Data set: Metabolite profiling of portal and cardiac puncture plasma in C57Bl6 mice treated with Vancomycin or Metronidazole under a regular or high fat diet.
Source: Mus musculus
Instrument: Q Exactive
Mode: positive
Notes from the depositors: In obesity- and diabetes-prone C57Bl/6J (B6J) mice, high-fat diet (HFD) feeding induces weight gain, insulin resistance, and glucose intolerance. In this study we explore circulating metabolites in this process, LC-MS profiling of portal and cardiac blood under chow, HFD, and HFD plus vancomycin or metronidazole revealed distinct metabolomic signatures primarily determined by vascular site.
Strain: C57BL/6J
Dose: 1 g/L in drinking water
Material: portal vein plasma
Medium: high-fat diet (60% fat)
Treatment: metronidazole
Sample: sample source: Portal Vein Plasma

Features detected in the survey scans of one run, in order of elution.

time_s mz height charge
21 140.999 1.9e6 -
21 204.047 1.8e6 1
21 203.051 2.1e5 -
21 100.111 2.9e6 1
21 144.137 2.2e6 1
21 184.180 5.0e5 -
21 186.195 4.7e5 1
21 188.211 4.2e5 -
21 104.106 4.0e5 -
21 114.066 3.2e5 -
21 118.085 3.2e5 -
21 153.138 3.0e5 -
21 102.124 2.5e5 -
21 72.080 2.3e5 -
21 168.161 2.3e5 -
21 80.947 2.3e5 -
21 758.561 1.9e5 1
21 171.184 2.1e6 1
21 242.257 1.4e6 1
21 240.242 1.3e6 1
21 199.216 1.3e6 1
21 141.138 1.1e6 1
21 111.091 1.1e6 -
21 117.138 1.0e6 1
21 118.122 7.7e5 -
21 212.211 5.1e5 1
21 87.091 4.7e5 -
21 216.242 4.4e5 1
21 130.158 3.9e5 -
21 116.106 3.7e5 1
21 157.169 3.4e5 -
21 212.073 3.0e5 -
21 156.149 3.0e5 -
21 187.216 2.5e5 -
21 102.130 2.3e5 -
21 786.593 2.2e5 1
21 90.976 2.1e5 -
21 102.131 1.9e5 -
21 187.179 1.9e5 -
21 244.273 1.9e5 -
21 146.153 1.9e5 -
21 143.153 1.9e5 -
21 113.107 1.7e5 -
21 88.075 4.3e5 -
21 118.064 4.2e5 1
21 328.230 2.8e5 1
22 284.205 6.3e5 -
22 240.179 1.3e6 1
22 101.119 1.9e5 -
23 163.132 1.0e6 -
23 135.101 4.2e5 -
23 79.021 9.8e5 -
23 86.096 3.3e5 -
24 196.153 5.9e5 1
25 144.981 5.2e5 -
25 186.980 2.3e5 -
26 130.060 1.9e5 -
28 184.984 6.2e5 -
28 296.043 4.9e5 -
29 86.096 3.8e5 1
29 146.979 2.8e5 -
31 130.060 2.5e5 -
34 130.060 2.8e5 -
35 79.021 9.9e5 -
37 86.096 2.7e5 -
37 130.060 3.2e5 -
38 171.148 6.0e5 -
46 85.039 1.9e5 -
47 79.021 1.0e6 -
48 74.096 1.6e6 -
50 79.021 1.0e6 1
50 135.101 3.2e5 -
50 173.077 2.9e5 -
53 74.096 1.2e6 -
54 173.077 3.5e5 -
55 223.987 4.7e5 -
57 74.096 1.2e6 -
57 226.011 2.0e5 -
57 85.039 2.3e5 -
59 171.148 6.8e5 -
59 177.038 3.8e5 1
59 194.065 3.1e5 1
60 266.031 2.0e5 -
61 74.096 1.1e6 -
61 85.039 2.1e5 -
61 154.049 1.7e5 -
62 211.111 3.7e5 1
64 250.036 1.2e6 1
64 151.096 1.9e6 -
64 250.986 1.3e6 -
64 131.533 1.8e5 -
65 196.125 2.3e5 -
66 144.981 3.3e5 -
66 146.979 2.0e5 -
66 369.349 1.1e6 1
72 74.096 1.1e6 -
72 241.002 7.5e5 -
72 195.122 2.6e6 -
73 168.122 4.0e5 -
73 300.199 4.0e5 -
75 212.148 2.1e5 -
78 173.077 2.1e5 -
78 296.043 4.8e5 1
79 74.096 1.0e6 -
79 130.060 5.9e5 1
79 85.039 2.7e5 -
80 116.984 4.9e5 -
80 79.021 7.8e5 -
80 83.060 2.0e5 -
81 217.103 2.7e5 -
82 239.147 9.1e5 -
83 116.984 7.7e5 -
83 140.106 2.4e5 -
84 116.984 8.4e5 -
84 114.986 8.4e5 -
84 506.790 5.1e5 -
84 508.788 4.7e5 1
84 314.883 2.7e5 -
84 409.837 2.5e5 -
84 213.936 1.8e5 -
85 310.887 9.1e5 -
85 312.885 9.0e5 -
85 308.889 3.0e5 -
85 131.533 2.1e5 -
85 605.740 1.8e5 -
85 504.792 2.4e5 -
85 407.840 1.9e5 -
85 256.174 3.9e5 -
85 111.020 2.2e5 -
85 283.173 1.8e5 -
90 74.096 5.9e5 -
90 214.084 1.8e5 -
90 768.570 3.3e5 1
90 688.596 2.8e5 -
90 706.606 2.4e5 1
90 293.209 2.4e5 1
90 736.581 2.4e5 1
90 76.732 2.4e5 -
90 121.100 2.3e5 -
90 696.587 2.1e5 1
90 243.209 2.8e5 1
90 147.116 2.6e5 -
91 692.619 1.2e6 -
91 367.333 8.2e5 1
91 175.147 3.0e5 -
91 277.214 2.6e5 -
91 279.193 1.8e5 1
91 295.224 8.3e5 -
91 161.131 4.4e5 1
91 311.219 2.3e5 1
91 135.116 3.1e5 1
91 687.565 2.1e5 1
91 515.410 2.8e5 -
92 371.355 1.5e6 1
92 666.613 8.4e5 1
92 219.173 6.1e5 -
92 383.328 5.2e5 -
92 319.224 5.0e5 -
92 658.536 5.0e5 1
92 610.179 4.6e5 1
92 660.551 4.1e5 1
92 76.733 3.6e5 -
92 776.223 3.4e5 1
92 638.567 2.9e5 1
92 684.197 2.9e5 -
92 682.534 2.5e5 1
92 149.132 2.2e5 -
92 684.549 2.2e5 1
92 532.436 6.7e5 1
92 537.163 3.3e5 -
92 703.207 3.3e5 1
92 698.603 2.6e5 1
92 339.287 2.5e5 -
92 708.505 2.5e5 1
92 693.622 2.4e5 1
92 666.363 1.8e5 1
92 612.551 2.4e5 1
92 313.271 1.7e5 1
93 636.551 5.6e5 1
93 384.331 1.7e5 -
93 680.474 1.8e6 1
93 536.162 7.1e5 -
93 702.206 5.3e5 -
93 634.535 4.9e5 1
93 610.535 3.0e5 1
93 538.160 2.3e5 1
93 638.332 1.1e6 1
93 628.189 6.5e5 1
93 621.305 9.0e5 1
94 554.172 6.2e5 1
94 371.098 9.0e5 1
95 391.281 8.6e5 -
95 682.357 4.8e5 1
95 423.344 3.4e5 1
95 556.169 2.3e5 -
95 371.313 1.9e5 1
95 409.181 1.8e5 -
95 223.062 4.5e5 -
95 363.250 4.2e5 1
95 419.313 3.2e5 1
95 393.203 2.6e5 1
95 445.117 2.3e5 1
95 637.300 2.4e6 1
95 202.016 4.6e5 -
95 377.226 3.8e5 1
95 463.128 3.2e5 1
95 745.510 3.2e5 -
95 248.021 2.5e5 -
95 72.701 2.3e5 -
95 447.345 2.1e5 -
95 480.154 1.9e5 1
95 502.407 1.7e5 1
95 475.376 4.0e5 1
95 297.080 2.8e5 -
95 447.381 2.1e5 -
96 576.328 4.8e5 1
96 461.396 2.8e5 1
96 473.315 1.7e5 -
96 572.411 1.7e5 1
96 420.329 6.0e5 1
96 746.498 4.3e5 1
96 474.376 3.6e5 -
96 407.349 1.7e5 -
96 172.114 1.2e6 -
96 558.396 8.6e5 1
96 460.360 4.9e5 -
96 279.230 4.7e5 -
96 405.370 2.4e5 1
96 546.398 2.0e5 1
96 443.334 2.0e5 -
96 127.111 1.7e5 -
97 544.381 7.6e5 1
97 431.349 3.1e5 1
97 353.118 2.5e5 -
97 535.321 1.9e5 1
97 432.329 2.1e6 1
97 415.302 1.9e6 1
97 446.345 4.7e5 -
97 732.483 3.9e5 1
97 397.292 3.8e5 1
97 723.422 2.8e5 1
97 519.370 2.8e5 -
97 251.045 2.8e5 -
97 205.085 2.6e5 -
97 518.402 2.0e5 -
97 437.284 2.0e5 -
97 130.060 1.8e5 -
97 395.204 1.8e5 -
97 150.054 6.9e5 -
97 149.023 6.8e5 -
97 299.256 5.9e5 1
97 413.287 5.2e5 1
97 204.086 4.2e5 -
97 477.391 2.2e5 1
97 171.137 2.0e5 -
98 182.080 1.9e6 1
98 502.334 1.3e6 1
98 506.236 1.3e6 1
98 404.298 1.1e6 -
98 430.313 1.1e6 1
98 516.350 7.8e5 1
98 556.271 6.4e5 1
98 790.524 6.2e5 1
98 512.282 4.6e5 1
98 337.141 4.1e5 -
98 532.380 3.3e5 1
98 172.169 2.3e5 -
98 489.208 2.0e5 -
98 345.254 1.8e5 -
98 704.452 9.5e5 1
98 518.366 7.9e5 -
98 279.157 7.5e5 1
98 199.168 7.1e5 1
98 227.199 5.4e5 1
98 418.313 4.9e5 -
98 360.178 3.0e5 -
98 668.250 3.0e5 1
98 695.392 2.9e5 1
98 618.416 2.7e5 1
98 220.135 2.4e5 -
98 294.204 2.3e5 -
98 313.141 1.8e5 -
98 467.225 1.7e5 -
98 690.436 2.3e6 1
98 163.074 1.6e6 1
98 343.151 6.5e5 1
98 387.271 5.0e5 -
98 401.287 3.1e5 -
98 330.261 3.0e5 -
98 501.339 2.0e5 -
98 781.463 1.7e5 -
98 776.508 2.9e6 1
98 321.164 6.0e5 -
98 390.282 5.4e5 -
98 414.225 5.2e5 1
98 590.386 4.7e5 1
98 164.033 4.4e5 -
98 716.452 4.3e5 1
98 402.281 4.2e5 1
98 116.052 4.2e5 -
98 281.245 4.2e5 1
98 416.297 3.8e5 1
98 490.371 2.9e5 1
98 269.097 2.8e5 -
98 405.301 2.6e5 -
98 702.437 2.3e5 1
98 504.278 2.1e5 -
98 325.235 2.0e5 -
98 459.380 1.9e5 -
99 531.404 2.1e6 1
99 762.492 7.7e5 1
99 445.365 7.2e5 1
99 443.309 5.5e5 1
99 269.246 2.5e5 -
99 225.183 2.2e5 -
99 676.420 1.4e6 1
99 748.477 9.9e5 1
99 373.256 4.8e5 -
99 442.168 3.7e5 1
99 562.355 3.5e5 -
99 688.421 3.3e5 1
99 604.402 3.2e5 1
99 576.371 3.2e5 1
99 460.322 2.2e5 -
99 662.406 1.6e6 1
99 446.307 1.5e6 -
99 504.350 8.9e5 1
99 648.390 8.7e5 1
99 264.052 6.4e5 -
99 184.096 5.7e5 -
99 376.266 4.9e5 1
99 359.240 4.3e5 -
99 297.240 4.1e5 -
99 578.255 3.7e5 1
99 487.324 3.5e5 -
99 249.110 2.3e5 -
99 674.405 2.2e5 -
99 419.240 2.2e5 -
99 495.290 2.0e5 -
99 521.417 1.8e5 -
99 734.270 1.8e5 -
100 223.168 7.0e5 1
100 590.422 4.4e5 -
100 195.137 2.2e5 -
100 170.080 1.8e5 -
100 461.361 1.8e5 -
100 660.390 1.7e5 -
100 455.297 4.0e5 1
100 463.375 2.2e5 -
100 474.338 2.2e5 -
100 541.369 2.1e5 -
100 251.199 1.8e5 -
100 473.308 1.9e6 1
100 303.229 9.0e5 1
100 559.380 5.2e5 1
100 447.311 3.9e5 -
100 734.462 3.6e5 1
100 385.343 3.4e5 1
100 165.090 3.1e5 -
100 263.126 3.1e5 -
100 604.437 2.4e5 -
100 476.319 3.0e6 1
100 459.292 2.3e6 -
100 634.374 7.5e5 1
100 666.613 6.4e5 1
100 161.132 4.5e5 -
100 692.618 4.5e5 -
100 527.354 3.2e5 1
100 285.092 2.9e5 -
100 250.036 2.7e5 -
100 481.274 2.6e5 -
100 429.282 2.5e5 -
100 301.214 2.0e5 -
100 123.116 1.8e5 -
100 383.364 1.8e5 -
100 567.346 1.7e5 -
101 562.391 2.4e6 1
101 223.987 6.5e5 -
101 545.365 6.0e5 -
101 441.281 4.9e5 -
101 720.446 3.6e5 1
101 135.116 3.5e5 -
101 121.100 3.2e5 -
101 243.209 2.9e5 -
101 175.147 2.9e5 -
101 147.116 2.2e5 -
101 438.194 1.8e5 -
101 149.132 2.2e5 -
101 614.238 2.1e5 -
101 373.271 9.7e5 1
101 620.359 4.3e5 1
101 219.209 1.7e5 -
102 391.282 1.9e6 1
102 467.258 1.8e6 1
102 634.447 1.1e6 1
102 502.240 7.6e5 1
102 354.261 3.0e5 -
102 578.412 2.4e5 -
102 415.238 2.2e5 -
102 639.402 1.8e5 -
